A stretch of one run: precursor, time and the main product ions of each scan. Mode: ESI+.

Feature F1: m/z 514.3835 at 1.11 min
- 100.0830 100%
- 214.1630 86%
- 242.1604 68%
- 132.0766 62%
- 170.1330 49%
- 86.0657 20%
- 214.1265 19%
- 142.0982 18%
- 243.1630 14%
- 186.1295 12%
- 215.1662 11%
- 326.2229 10%
- 156.1149 9%
- 101.0851 6%
- 198.1674 5%
- 298.1908 5%
- 171.1378 5%
- 364.2786 4%

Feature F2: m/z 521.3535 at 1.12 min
- 521.3535 100%
- 408.2661 65%
- 376.2387 49%
- 409.2698 16%
- 489.3268 12%
- 377.2413 11%
- 358.2275 3%
- 490.3314 3%
- 252.1053 2%
- 410.2726 2%
- 333.2065 2%
- 239.1123 2%
- 378.2443 2%
- 471.3148 2%
- 390.2543 2%
- 211.0769 1%

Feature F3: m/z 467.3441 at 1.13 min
- 170.1329 100%
- 132.0768 63%
- 252.1814 32%
- 86.0652 30%
- 280.1779 22%
- 171.1371 14%
- 198.1298 12%
- 139.0871 11%
- 253.1842 6%
- 281.1805 5%
- 133.0804 5%
- 336.2445 5%
- 114.0648 4%
- 283.2258 4%
- 128.0818 3%
- 121.0749 3%
- 298.1902 3%
- 97.0715 3%

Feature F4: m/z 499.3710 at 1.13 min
- 198.1306 100%
- 336.2439 79%
- 132.0766 74%
- 467.3435 63%
- 449.3325 46%
- 86.0651 42%
- 170.1327 33%
- 216.1429 26%
- 354.2547 24%
- 468.3450 22%
- 283.2261 20%
- 337.2475 16%
- 199.1344 15%
- 311.2224 15%
- 450.3360 13%
- 421.3379 11%
- 312.2076 10%
- 180.1190 9%

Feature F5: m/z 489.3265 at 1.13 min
- 207.0815 100%
- 489.3264 67%
- 320.1732 48%
- 208.0849 12%
- 321.1760 9%
- 183.0802 3%
- 192.1158 3%
- 209.0970 3%
- 447.3140 2%

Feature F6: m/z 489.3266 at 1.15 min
- 207.0819 100%
- 489.3261 58%
- 320.1734 41%
- 208.0854 12%
- 321.1774 8%
- 209.0970 3%
- 192.1160 2%
- 183.0787 2%

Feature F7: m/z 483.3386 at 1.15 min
- 132.0773 100%
- 334.2276 52%
- 170.1314 50%
- 86.0658 49%
- 281.2129 31%
- 327.2171 26%
- 196.1113 20%
- 465.3287 17%
- 447.3141 16%
- 296.1743 16%
- 207.0813 15%
- 466.3266 14%
- 309.2063 14%
- 335.2315 12%
- 222.1329 11%
- 320.1730 9%
- 133.0801 9%
- 198.1285 8%

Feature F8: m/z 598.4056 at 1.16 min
- 298.1536 100%
- 185.0602 50%
- 84.9970 44%
- 326.1853 36%
- 156.1166 34%
- 157.0637 32%
- 216.0847 22%
- 86.0650 20%
- 299.1577 19%
- 100.0827 18%
- 196.1154 18%
- 270.1560 16%
- 312.1731 15%
- 296.1402 10%
- 199.0792 10%
- 155.0471 10%
- 170.1342 9%
- 171.0809 8%

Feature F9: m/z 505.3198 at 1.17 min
- 505.3213 100%
- 223.0771 97%
- 336.1694 59%
- 503.3048 13%
- 223.1155 11%
- 224.0806 9%
- 170.1335 9%
- 459.3155 9%
- 195.0793 7%
- 308.1741 6%
- 337.1686 5%
- 292.1734 4%
- 280.1365 4%
- 227.1128 4%
- 198.0827 3%
- 220.1096 3%
- 224.1152 3%
- 154.0618 3%

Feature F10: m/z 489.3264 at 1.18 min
- 207.0814 100%
- 489.3260 61%
- 320.1729 43%
- 208.0849 12%
- 321.1769 7%
- 209.0953 5%
- 183.0795 4%
- 447.3156 4%
- 192.1166 3%
- 132.0770 3%
- 322.1865 3%
- 154.0613 2%

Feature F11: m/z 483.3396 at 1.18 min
- 132.0765 100%
- 170.1345 40%
- 86.0652 34%
- 281.2115 24%
- 196.1156 22%
- 334.2263 18%
- 419.3204 16%
- 296.1718 14%
- 327.2179 13%
- 265.2120 13%
- 171.1395 11%
- 198.1297 10%
- 223.0651 10%
- 447.3130 10%
- 207.0784 10%
- 180.1178 10%
- 335.2280 8%
- 133.0765 8%

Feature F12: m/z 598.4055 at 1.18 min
- 298.1537 100%
- 185.0612 56%
- 157.0631 49%
- 156.1154 44%
- 326.1865 33%
- 196.1149 30%
- 299.1568 26%
- 84.9967 25%
- 100.0826 22%
- 216.0863 21%
- 86.0641 19%
- 270.1551 17%
- 199.0771 14%
- 171.0815 10%
- 142.0998 9%
- 296.1377 9%
- 312.1714 8%
- 300.1607 8%

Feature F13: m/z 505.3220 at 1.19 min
- 505.3198 100%
- 223.0781 64%
- 336.1692 55%
- 170.1333 15%
- 337.1741 11%
- 224.0789 11%
- 132.0777 11%
- 195.0813 10%
- 503.3055 10%
- 167.0457 9%
- 223.1121 7%
- 447.2778 7%
- 401.2711 7%
- 225.0859 7%
- 308.1652 6%
- 280.1366 5%
- 338.1787 5%
- 189.0432 5%

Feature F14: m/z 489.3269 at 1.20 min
- 207.0818 100%
- 489.3256 64%
- 320.1730 42%
- 208.0852 14%
- 321.1760 8%
- 209.0977 7%
- 322.1879 5%
- 192.1171 2%

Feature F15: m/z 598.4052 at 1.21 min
- 298.1534 100%
- 156.1157 35%
- 185.0614 29%
- 196.1160 25%
- 157.0648 22%
- 84.9971 21%
- 270.1551 21%
- 326.1853 20%
- 86.0648 20%
- 299.1572 18%
- 100.0823 13%
- 171.0802 6%
- 312.1681 6%
- 479.3830 6%
- 300.1545 5%
- 216.0871 4%
- 284.1751 4%
- 158.0674 4%

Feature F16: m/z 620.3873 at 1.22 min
- 540.0039 100%
- 477.9847 34%
- 558.0144 30%
- 475.9911 19%
- 393.9637 19%
- 455.9834 17%
- 415.9675 13%
- 413.9701 13%
- 331.9440 10%
- 541.0068 10%
- 620.3876 9%
- 351.9514 8%
- 457.9795 6%
- 289.9318 6%
- 559.0192 4%
- 373.9574 4%
- 333.9416 4%
- 353.9471 4%

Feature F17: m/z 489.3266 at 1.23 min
- 207.0816 100%
- 489.3261 57%
- 320.1732 42%
- 209.0981 16%
- 208.0852 10%
- 321.1763 9%
- 322.1891 8%
- 192.1166 5%
- 132.0765 4%
- 487.3097 3%
- 376.2415 3%
- 374.2241 3%
- 120.0541 3%
- 211.0771 3%
- 219.1341 2%
- 210.1013 2%
- 154.0620 2%

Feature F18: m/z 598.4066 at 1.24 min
- 298.1525 100%
- 185.0617 45%
- 156.1156 45%
- 84.9969 44%
- 270.1567 42%
- 157.0646 37%
- 86.0650 32%
- 100.0826 28%
- 299.1553 25%
- 312.1719 22%
- 196.1136 20%
- 326.1915 19%
- 284.1718 18%
- 199.0811 13%
- 171.0822 12%
- 327.1859 10%
- 537.2773 8%
- 132.0751 7%

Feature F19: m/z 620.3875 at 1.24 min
- 540.0041 100%
- 477.9856 36%
- 558.0162 32%
- 475.9903 20%
- 393.9641 18%
- 455.9836 18%
- 413.9712 13%
- 415.9673 12%
- 331.9443 12%
- 541.0059 11%
- 620.3883 8%
- 351.9510 7%
- 457.9807 7%
- 289.9310 6%
- 269.9243 5%
- 287.9354 5%
- 478.9852 5%
- 353.9480 4%

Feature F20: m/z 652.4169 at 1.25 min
- 652.4178 100%
- 257.0871 21%
- 352.1651 17%
- 370.1744 14%
- 465.2526 14%
- 224.1480 12%
- 384.1950 12%
- 338.1458 11%
- 225.0571 11%
- 620.3887 9%
- 466.2585 8%
- 650.4030 7%
- 537.2785 5%
- 371.1860 5%
- 497.2769 5%
- 550.3752 5%
- 143.0086 5%
- 498.2768 5%

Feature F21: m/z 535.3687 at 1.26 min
- 535.3694 100%
- 195.0808 50%
- 360.2425 43%
- 253.1272 28%
- 422.2826 24%
- 505.3221 23%
- 358.1440 21%
- 308.1736 20%
- 473.3293 13%
- 446.2827 13%
- 459.3149 13%
- 406.2484 12%
- 340.1355 10%
- 366.2186 9%
- 519.3374 8%
- 423.2848 7%
- 196.0847 6%
- 86.0653 6%

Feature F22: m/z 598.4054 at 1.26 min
- 298.1535 100%
- 156.1162 46%
- 100.0830 36%
- 185.0608 33%
- 157.0637 30%
- 86.0655 30%
- 312.1671 24%
- 326.1869 22%
- 270.1541 20%
- 299.1579 19%
- 84.9973 19%
- 196.1122 17%
- 358.1444 15%
- 284.1715 15%
- 171.0821 12%
- 537.2814 12%
- 142.0984 8%
- 199.0803 7%

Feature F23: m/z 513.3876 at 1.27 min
- 132.0769 100%
- 170.1337 61%
- 86.0652 40%
- 182.1349 30%
- 295.2249 23%
- 451.3488 23%
- 267.2307 23%
- 313.2375 21%
- 200.1463 20%
- 226.1644 13%
- 320.2501 12%
- 326.2215 11%
- 198.1305 10%
- 133.0814 9%
- 171.1381 9%
- 338.2602 9%
- 364.2777 8%
- 139.0875 8%

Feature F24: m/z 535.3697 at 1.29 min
- 535.3698 100%
- 360.2430 51%
- 195.0809 43%
- 422.2826 27%
- 505.3213 20%
- 308.1723 20%
- 473.3309 18%
- 253.1277 15%
- 361.2461 13%
- 459.3160 10%
- 222.1293 10%
- 446.2831 9%
- 406.2508 9%
- 519.3370 6%
- 423.2856 6%
- 317.2095 5%
- 366.2177 5%
- 196.0838 5%

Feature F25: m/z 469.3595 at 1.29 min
- 170.1328 100%
- 132.0769 73%
- 86.0650 28%
- 282.1936 16%
- 139.0879 13%
- 171.1369 13%
- 252.1825 12%
- 280.1780 11%
- 254.1973 9%
- 133.0801 8%
- 198.1307 5%
- 114.0632 5%
- 128.0815 4%
- 283.2238 4%
- 121.0747 4%
- 354.2534 4%
- 146.0925 3%
- 301.2357 3%

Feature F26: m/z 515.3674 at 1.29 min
- 132.0766 100%
- 182.1344 62%
- 451.3480 56%
- 170.1332 54%
- 86.0653 48%
- 295.2263 40%
- 267.2300 38%
- 200.1463 35%
- 313.2387 32%
- 320.2480 28%
- 406.2516 16%
- 338.2606 16%
- 452.3534 14%
- 433.3374 14%
- 196.1145 12%
- 326.2229 11%
- 226.1656 10%
- 154.1360 9%

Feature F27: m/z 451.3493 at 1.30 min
- 182.1341 100%
- 200.1458 58%
- 132.0768 38%
- 267.2303 33%
- 295.2269 23%
- 86.0654 22%
- 198.1303 22%
- 313.2372 16%
- 320.2485 15%
- 184.0226 15%
- 265.2133 14%
- 338.2577 13%
- 451.3432 13%
- 100.0831 11%
- 180.1178 11%
- 134.0710 11%
- 201.1527 10%
- 268.2318 9%

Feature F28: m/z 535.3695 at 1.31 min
- 535.3690 100%
- 360.2433 53%
- 195.0810 31%
- 422.2831 26%
- 473.3315 17%
- 308.1729 15%
- 505.3222 14%
- 361.2465 11%
- 222.1302 10%
- 446.2830 8%
- 253.1276 8%
- 423.2852 8%
- 459.3155 6%
- 519.3372 6%
- 317.2093 5%
- 474.3341 5%
- 406.2505 5%
- 464.2950 4%

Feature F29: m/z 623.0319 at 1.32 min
- 623.0323 100%
- 540.0046 84%
- 477.9859 31%
- 558.0156 28%
- 475.9896 19%
- 393.9642 18%
- 455.9836 17%
- 415.9671 11%
- 413.9714 11%
- 541.0067 8%
- 351.9519 8%
- 331.9448 8%
- 289.9318 7%
- 457.9796 5%
- 620.3885 4%
- 125.9655 4%

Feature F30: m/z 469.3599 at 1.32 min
- 170.1330 100%
- 132.0768 78%
- 86.0649 36%
- 282.1944 18%
- 171.1367 9%
- 252.1821 9%
- 139.0875 9%
- 280.1774 8%
- 254.1975 8%
- 133.0798 7%
- 300.2053 5%
- 114.0636 4%
- 283.2260 4%
- 182.1331 4%
- 283.1939 3%
- 121.0740 3%
- 200.1461 3%
- 198.1322 3%

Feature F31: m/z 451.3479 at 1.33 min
- 182.1344 100%
- 200.1472 65%
- 267.2310 41%
- 132.0770 34%
- 86.0651 29%
- 295.2255 26%
- 313.2360 23%
- 180.1175 16%
- 320.2486 15%
- 451.3512 15%
- 198.1295 12%
- 134.0734 9%
- 184.0230 9%
- 314.2460 9%
- 338.2608 8%
- 265.2122 7%
- 100.0821 6%
- 183.1365 6%

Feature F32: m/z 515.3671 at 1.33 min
- 132.0768 100%
- 182.1341 78%
- 451.3482 56%
- 200.1462 50%
- 86.0649 49%
- 295.2265 49%
- 170.1330 45%
- 267.2293 44%
- 313.2383 43%
- 320.2468 28%
- 338.2594 18%
- 433.3357 17%
- 452.3522 14%
- 226.1644 14%
- 406.2487 11%
- 198.1301 11%
- 326.2224 11%
- 314.2415 9%

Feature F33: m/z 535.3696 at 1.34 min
- 535.3690 100%
- 360.2429 56%
- 195.0809 40%
- 422.2826 28%
- 308.1735 19%
- 505.3212 17%
- 473.3307 17%
- 361.2462 13%
- 222.1296 11%
- 446.2822 10%
- 253.1272 9%
- 459.3156 8%
- 423.2837 7%
- 317.2107 7%
- 519.3373 7%
- 406.2494 6%
- 506.3233 5%
- 474.3354 5%

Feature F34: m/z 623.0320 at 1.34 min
- 623.0314 100%
- 540.0043 89%
- 477.9857 35%
- 558.0159 27%
- 393.9643 19%
- 475.9898 19%
- 455.9836 15%
- 413.9706 13%
- 415.9661 12%
- 331.9437 11%
- 541.0069 9%
- 351.9515 8%
- 457.9790 6%
- 289.9312 5%
- 333.9413 4%
- 395.9592 4%
- 353.9469 4%
- 329.9491 4%

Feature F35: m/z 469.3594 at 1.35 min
- 170.1330 100%
- 132.0769 77%
- 86.0656 21%
- 282.1951 18%
- 139.0876 12%
- 171.1373 11%
- 252.1818 8%
- 254.1974 7%
- 133.0799 6%
- 300.2075 5%
- 121.0744 5%
- 114.0641 5%
- 283.2218 5%
- 336.2422 4%
- 280.1789 4%
- 283.2007 4%
- 182.1333 4%
- 169.1002 3%

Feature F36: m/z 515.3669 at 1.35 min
- 132.0771 100%
- 182.1339 81%
- 451.3483 60%
- 86.0650 60%
- 200.1465 49%
- 313.2388 45%
- 295.2266 45%
- 267.2306 44%
- 170.1324 42%
- 320.2488 29%
- 226.1626 22%
- 338.2617 17%
- 452.3510 17%
- 406.2488 14%
- 433.3367 13%
- 198.1303 13%
- 326.2224 10%
- 268.2331 10%

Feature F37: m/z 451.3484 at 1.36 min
- 182.1339 100%
- 200.1455 51%
- 132.0773 42%
- 267.2286 37%
- 198.1305 31%
- 86.0654 26%
- 265.2143 21%
- 295.2273 20%
- 180.1180 19%
- 313.2389 19%
- 320.2484 14%
- 184.0243 12%
- 311.2191 12%
- 451.3497 11%
- 183.1379 10%
- 268.2322 10%
- 338.2588 8%
- 134.0709 8%

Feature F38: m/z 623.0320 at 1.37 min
- 623.0314 100%
- 540.0042 93%
- 477.9854 36%
- 558.0155 30%
- 393.9645 23%
- 475.9901 21%
- 455.9840 18%
- 415.9680 13%
- 413.9708 13%
- 331.9442 12%
- 541.0067 11%
- 351.9518 8%
- 289.9312 8%
- 457.9808 6%
- 353.9476 4%
- 291.9264 4%
- 287.9355 4%
- 125.9658 4%

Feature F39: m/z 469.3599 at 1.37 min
- 170.1331 100%
- 132.0768 79%
- 86.0650 30%
- 282.1947 19%
- 171.1364 12%
- 139.0876 10%
- 254.1969 9%
- 133.0808 7%
- 198.1310 6%
- 300.2068 6%
- 280.1768 6%
- 114.0634 5%
- 252.1802 5%
- 283.2249 4%
- 146.0935 4%
- 97.0711 4%
- 336.2445 4%
- 283.1978 4%

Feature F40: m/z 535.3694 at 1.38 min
- 535.3691 100%
- 360.2429 50%
- 195.0806 35%
- 422.2824 31%
- 308.1728 19%
- 473.3308 18%
- 505.3228 15%
- 361.2471 12%
- 253.1272 10%
- 222.1304 9%
- 459.3155 9%
- 446.2825 8%
- 423.2870 7%
- 406.2488 6%
- 474.3357 6%
- 519.3370 5%
- 317.2099 5%
- 506.3250 4%

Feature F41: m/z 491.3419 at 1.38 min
- 209.0975 100%
- 491.3413 73%
- 322.1888 48%
- 489.3245 27%
- 207.0817 25%
- 320.1727 13%
- 210.1017 11%
- 376.2377 11%
- 323.1920 9%
- 488.3139 7%
- 294.1574 3%
- 321.1759 3%
- 377.2430 2%
- 208.0847 2%
- 445.3009 2%
- 192.1174 2%
- 195.0808 2%

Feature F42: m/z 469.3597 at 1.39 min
- 170.1328 100%
- 132.0770 81%
- 86.0650 34%
- 282.1942 21%
- 171.1360 11%
- 139.0879 11%
- 336.2440 11%
- 198.1308 10%
- 254.1967 8%
- 133.0804 8%
- 300.2043 6%
- 283.2255 6%
- 283.1969 5%
- 252.1822 5%
- 121.0752 4%
- 100.0471 3%
- 81.0380 3%
- 467.3433 3%

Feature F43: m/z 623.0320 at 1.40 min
- 623.0318 100%
- 540.0040 91%
- 477.9856 35%
- 558.0156 27%
- 475.9895 21%
- 393.9643 20%
- 455.9832 18%
- 413.9718 13%
- 415.9670 11%
- 331.9445 10%
- 541.0053 9%
- 351.9520 8%
- 289.9320 6%
- 457.9780 5%
- 287.9349 4%
- 353.9474 4%
- 478.9826 4%
- 290.9159 4%

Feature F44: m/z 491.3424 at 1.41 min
- 209.0974 100%
- 491.3421 73%
- 322.1878 49%
- 489.3264 40%
- 376.2386 34%
- 207.0816 25%
- 210.1010 13%
- 488.3143 11%
- 320.1729 11%
- 377.2423 9%
- 323.1914 8%
- 332.1926 5%
- 223.0786 4%
- 192.1186 4%
- 195.0817 3%
- 208.0858 3%
- 224.0814 3%
- 154.0619 3%

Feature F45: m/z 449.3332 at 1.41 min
- 198.1307 100%
- 180.1184 81%
- 265.2145 60%
- 311.2224 43%
- 132.0767 31%
- 86.0649 31%
- 182.1345 31%
- 293.2096 26%
- 199.1339 22%
- 200.1448 20%
- 336.2433 20%
- 449.3325 18%
- 181.1213 15%
- 267.2299 14%
- 266.2161 13%
- 318.2312 10%
- 312.2275 9%
- 295.2249 9%

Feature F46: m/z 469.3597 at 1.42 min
- 170.1330 100%
- 132.0767 93%
- 86.0652 34%
- 198.1305 22%
- 336.2445 21%
- 282.1935 20%
- 171.1360 14%
- 139.0880 10%
- 254.1968 10%
- 283.2240 8%
- 133.0799 8%
- 300.2052 7%
- 216.1426 5%
- 121.0751 5%
- 449.3341 5%
- 283.1987 4%
- 337.2473 4%
- 467.3438 4%

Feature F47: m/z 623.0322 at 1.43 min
- 623.0319 100%
- 540.0039 89%
- 477.9855 34%
- 558.0142 26%
- 393.9637 21%
- 475.9897 20%
- 455.9828 17%
- 413.9704 12%
- 331.9445 9%
- 541.0073 9%
- 415.9672 9%
- 351.9529 7%
- 457.9803 5%
- 289.9320 5%
- 353.9470 4%
- 478.9879 4%

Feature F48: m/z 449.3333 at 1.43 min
- 198.1311 100%
- 180.1185 90%
- 265.2132 54%
- 311.2211 37%
- 132.0770 30%
- 86.0653 28%
- 182.1346 26%
- 293.2110 20%
- 199.1327 16%
- 336.2446 15%
- 449.3321 14%
- 200.1445 13%
- 267.2302 12%
- 181.1213 11%
- 121.0757 8%
- 312.2268 8%
- 84.0134 7%
- 287.1888 7%

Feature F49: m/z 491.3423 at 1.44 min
- 209.0975 100%
- 491.3416 75%
- 376.2380 58%
- 489.3264 49%
- 322.1892 45%
- 207.0822 18%
- 377.2422 13%
- 210.1009 12%
- 323.1915 9%
- 320.1735 9%
- 488.3142 6%
- 294.1563 4%
- 154.0611 3%
- 192.1170 3%
- 208.0841 3%
- 378.2468 2%
- 223.0781 2%
- 195.0811 2%

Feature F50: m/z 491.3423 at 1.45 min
- 209.0975 100%
- 491.3415 68%
- 376.2386 61%
- 489.3260 48%
- 322.1887 43%
- 207.0811 14%
- 377.2433 12%
- 210.1006 11%
- 323.1913 8%
- 320.1730 6%
- 488.3127 5%
- 294.1562 3%
- 208.0857 2%
- 192.1183 2%
- 195.0810 2%
- 154.0621 2%

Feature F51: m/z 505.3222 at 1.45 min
- 447.2773 100%
- 505.3220 98%
- 223.0778 54%
- 320.1720 49%
- 292.1763 48%
- 225.0933 44%
- 236.1097 42%
- 250.1277 39%
- 419.2835 38%
- 195.0800 37%
- 401.2696 36%
- 459.3167 35%
- 487.3087 30%
- 448.2823 28%
- 308.1707 25%
- 338.1866 24%
- 473.2925 22%
- 488.3156 22%

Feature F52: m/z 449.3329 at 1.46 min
- 198.1309 100%
- 180.1182 78%
- 265.2150 52%
- 311.2214 43%
- 132.0772 39%
- 86.0653 22%
- 293.2103 22%
- 266.2177 20%
- 449.3328 20%
- 199.1339 17%
- 182.1352 16%
- 336.2450 15%
- 318.2297 10%
- 181.1229 9%
- 149.0707 9%
- 312.2271 9%
- 287.1905 9%
- 95.0559 8%

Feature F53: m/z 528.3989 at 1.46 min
- 228.1433 100%
- 200.1463 90%
- 86.0651 41%
- 100.0829 39%
- 156.1162 35%
- 201.1500 14%
- 229.1466 12%
- 132.0766 6%
- 146.0947 4%
- 170.1329 4%
- 101.0851 3%
- 87.0681 3%
- 157.1193 3%
- 301.2374 2%

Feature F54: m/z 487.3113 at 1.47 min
- 376.2387 100%
- 209.0975 84%
- 487.3109 48%
- 322.1883 39%
- 132.0766 25%
- 170.1327 25%
- 336.1686 20%
- 207.0821 20%
- 377.2421 18%
- 223.0775 18%
- 331.1896 16%
- 86.0649 14%
- 218.0979 13%
- 320.1745 10%
- 298.1906 8%
- 374.2218 6%
- 198.1309 4%
- 332.1910 4%

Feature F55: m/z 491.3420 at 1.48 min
- 209.0975 100%
- 491.3418 72%
- 376.2384 53%
- 322.1891 50%
- 489.3264 44%
- 377.2419 13%
- 207.0821 13%
- 210.1008 13%
- 323.1922 8%
- 320.1738 5%
- 181.0625 4%
- 294.1562 4%
- 488.3130 4%
- 445.2985 3%
- 208.0836 2%
- 154.0620 2%
- 192.1163 2%
- 195.0802 2%

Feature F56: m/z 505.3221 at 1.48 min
- 225.0933 100%
- 447.2772 66%
- 338.1853 46%
- 505.3200 45%
- 401.2734 27%
- 292.1765 26%
- 250.1281 24%
- 320.1744 23%
- 419.2829 21%
- 236.1094 20%
- 487.3122 20%
- 223.0775 19%
- 448.2805 14%
- 488.3178 13%
- 473.2917 11%
- 459.3139 11%
- 274.1658 10%
- 308.1728 10%

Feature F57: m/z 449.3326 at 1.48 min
- 198.1310 100%
- 180.1183 61%
- 265.2149 46%
- 86.0649 32%
- 311.2223 28%
- 132.0774 26%
- 293.2110 24%
- 199.1327 16%
- 336.2446 15%
- 312.2268 13%
- 449.3353 13%
- 182.1338 9%
- 181.1210 9%
- 266.2186 8%
- 287.1875 8%
- 318.2373 6%
- 149.0729 6%
- 200.1461 5%

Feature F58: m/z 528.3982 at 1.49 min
- 200.1463 100%
- 228.1433 81%
- 156.1150 33%
- 100.0828 29%
- 86.0652 29%
- 229.1475 16%
- 201.1499 11%
- 132.0768 9%
- 242.1595 9%
- 170.1328 8%
- 87.0684 5%
- 214.1621 4%
- 157.1193 4%
- 468.2686 3%
- 301.2377 3%
- 133.0813 3%
- 146.0935 2%
- 470.2801 2%

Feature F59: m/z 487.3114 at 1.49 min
- 209.0975 100%
- 376.2387 92%
- 170.1329 82%
- 132.0770 78%
- 487.3116 51%
- 322.1886 39%
- 86.0651 28%
- 207.0820 26%
- 223.0775 23%
- 331.1884 21%
- 298.1901 20%
- 336.1691 17%
- 377.2408 16%
- 218.0994 12%
- 320.1732 10%
- 139.0863 9%
- 270.1931 7%
- 374.2213 7%

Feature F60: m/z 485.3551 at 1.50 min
- 132.0771 100%
- 170.1335 88%
- 376.2393 52%
- 86.0651 49%
- 198.1305 46%
- 180.1194 34%
- 265.2137 32%
- 311.2227 29%
- 298.1909 26%
- 449.3326 23%
- 223.0778 21%
- 331.1900 18%
- 336.1675 16%
- 207.0821 16%
- 293.2099 16%
- 139.0879 15%
- 218.0983 13%
- 336.2445 12%

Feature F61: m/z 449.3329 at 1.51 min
- 198.1306 100%
- 180.1179 67%
- 265.2144 38%
- 311.2216 32%
- 132.0766 30%
- 86.0650 24%
- 293.2100 17%
- 449.3293 15%
- 431.3198 14%
- 336.2453 13%
- 181.1215 12%
- 182.1339 11%
- 199.1355 10%
- 312.2248 9%
- 266.2169 9%
- 182.0984 9%
- 200.1451 8%
- 105.0421 7%

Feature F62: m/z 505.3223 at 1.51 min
- 225.0935 100%
- 338.1843 40%
- 505.3203 20%
- 447.2793 20%
- 320.1713 15%
- 401.2708 13%
- 236.1119 9%
- 250.1273 9%
- 292.1756 9%
- 195.0807 9%
- 419.2808 9%
- 448.2781 8%
- 459.3149 6%
- 308.1710 6%
- 487.3069 6%
- 226.0984 6%
- 339.1884 5%
- 488.3162 5%

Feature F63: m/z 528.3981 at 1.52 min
- 228.1441 100%
- 200.1466 97%
- 100.0824 53%
- 86.0649 46%
- 156.1160 43%
- 214.1629 22%
- 242.1587 21%
- 229.1471 14%
- 201.1507 12%
- 132.0780 8%
- 170.1334 8%
- 243.1626 6%
- 468.2709 5%
- 157.1194 4%
- 101.0863 4%
- 301.2375 4%
- 146.0933 4%
- 215.1657 3%

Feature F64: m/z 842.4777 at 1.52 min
- 357.1731 100%
- 405.1418 33%
- 808.2356 33%
- 438.3274 31%
- 484.2779 22%
- 358.1761 21%
- 809.2380 13%
- 311.2216 13%
- 272.1161 10%
- 810.2350 9%
- 532.2467 8%
- 439.3306 8%
- 485.2799 8%
- 244.1191 6%
- 156.0801 6%
- 406.1454 5%
- 116.0433 5%
- 213.1419 4%

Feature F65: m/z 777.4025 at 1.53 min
- 310.1483 100%
- 164.0854 82%
- 600.3229 63%
- 501.2504 60%
- 445.2231 43%
- 192.0838 42%
- 409.2213 42%
- 777.4029 38%
- 254.1177 35%
- 369.1719 29%
- 220.0802 26%
- 391.1727 24%
- 502.2527 23%
- 601.3234 22%
- 311.1519 19%
- 446.2257 16%
- 341.1760 15%
- 602.3236 14%

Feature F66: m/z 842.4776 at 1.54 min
- 357.1728 100%
- 808.2331 34%
- 438.3281 33%
- 405.1416 32%
- 358.1760 24%
- 484.2773 23%
- 311.2216 13%
- 272.1166 12%
- 532.2478 11%
- 809.2374 11%
- 439.3306 9%
- 485.2813 9%
- 406.1432 9%
- 810.2331 7%
- 116.0433 6%
- 244.1188 5%
- 213.1433 5%
- 359.1797 4%

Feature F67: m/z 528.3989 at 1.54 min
- 100.0828 100%
- 200.1465 71%
- 228.1436 67%
- 214.1630 49%
- 242.1603 44%
- 156.1154 44%
- 86.0657 22%
- 215.1657 11%
- 201.1482 10%
- 132.0780 9%
- 229.1471 9%
- 170.1315 8%
- 243.1627 7%
- 101.0872 6%
- 157.1203 4%
- 468.2694 4%
- 301.2366 4%
- 526.2819 2%

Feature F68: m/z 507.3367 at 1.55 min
- 225.0939 100%
- 507.3353 64%
- 320.1723 56%
- 338.1850 47%
- 447.2781 32%
- 505.3968 19%
- 505.3218 18%
- 274.1655 16%
- 226.0973 15%
- 220.1143 12%
- 401.2710 12%
- 195.0803 12%
- 209.0988 10%
- 321.1800 9%
- 322.1875 9%
- 250.1283 9%
- 308.1701 8%
- 236.1082 8%

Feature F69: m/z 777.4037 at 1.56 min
- 310.1483 100%
- 164.0855 71%
- 600.3223 63%
- 501.2508 59%
- 445.2211 48%
- 192.0840 47%
- 409.2209 40%
- 777.4044 31%
- 369.1730 30%
- 254.1184 29%
- 601.3212 25%
- 502.2522 23%
- 391.1745 21%
- 220.0806 21%
- 311.1493 20%
- 341.1779 19%
- 200.0660 14%
- 446.2263 13%

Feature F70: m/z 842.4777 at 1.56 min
- 357.1729 100%
- 808.2344 46%
- 405.1416 35%
- 438.3269 33%
- 484.2783 24%
- 358.1758 24%
- 809.2347 20%
- 810.2330 16%
- 311.2224 15%
- 272.1144 12%
- 439.3318 9%
- 406.1434 8%
- 156.0790 8%
- 116.0432 8%
- 532.2509 7%
- 213.1410 7%
- 485.2777 7%
- 244.1172 7%

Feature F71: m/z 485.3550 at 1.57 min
- 132.0771 100%
- 170.1331 62%
- 376.2400 39%
- 86.0649 33%
- 207.0819 19%
- 298.1892 16%
- 139.0882 12%
- 198.1312 9%
- 374.2236 9%
- 270.1915 9%
- 171.1376 8%
- 316.1996 6%
- 133.0807 6%
- 377.2431 6%
- 180.1170 5%
- 320.1718 5%
- 256.1791 4%
- 284.1734 4%

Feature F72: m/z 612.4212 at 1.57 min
- 312.1700 100%
- 199.0784 65%
- 171.0808 53%
- 84.9969 44%
- 326.1877 36%
- 216.0864 30%
- 156.1156 30%
- 100.0827 25%
- 86.0656 16%
- 313.1728 14%
- 210.1328 11%
- 224.1489 10%
- 298.1864 9%
- 275.1031 9%
- 284.1725 9%
- 327.1903 7%
- 310.1547 7%
- 103.0119 6%

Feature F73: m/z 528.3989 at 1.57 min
- 100.0829 100%
- 214.1638 80%
- 242.1598 78%
- 228.1432 48%
- 200.1469 29%
- 156.1166 26%
- 132.0773 18%
- 86.0651 16%
- 243.1655 13%
- 170.1330 9%
- 215.1688 7%
- 101.0867 5%
- 157.1198 5%
- 257.0916 5%
- 468.2740 5%
- 314.2204 5%
- 481.1791 4%
- 229.1457 4%

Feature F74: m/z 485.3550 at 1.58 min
- 132.0767 100%
- 170.1333 64%
- 86.0651 52%
- 376.2388 35%
- 207.0820 21%
- 374.2228 21%
- 298.1907 15%
- 139.0879 15%
- 284.1741 7%
- 133.0802 7%
- 171.1355 6%
- 270.1934 6%
- 198.1305 5%
- 320.1750 5%
- 198.1686 4%
- 375.2220 4%
- 316.2017 3%
- 265.2148 3%

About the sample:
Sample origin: Moorena bouillonii
Instrument: impact HD
Extract: dichloromethane-methanol (2:1)
Setting: Paracel Islands
Material: cyanobacterial biomass
Shrimp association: shrimp
Latitude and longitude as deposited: 16.85 N, 112.35 E
Project: Moorena bouillonii extracts
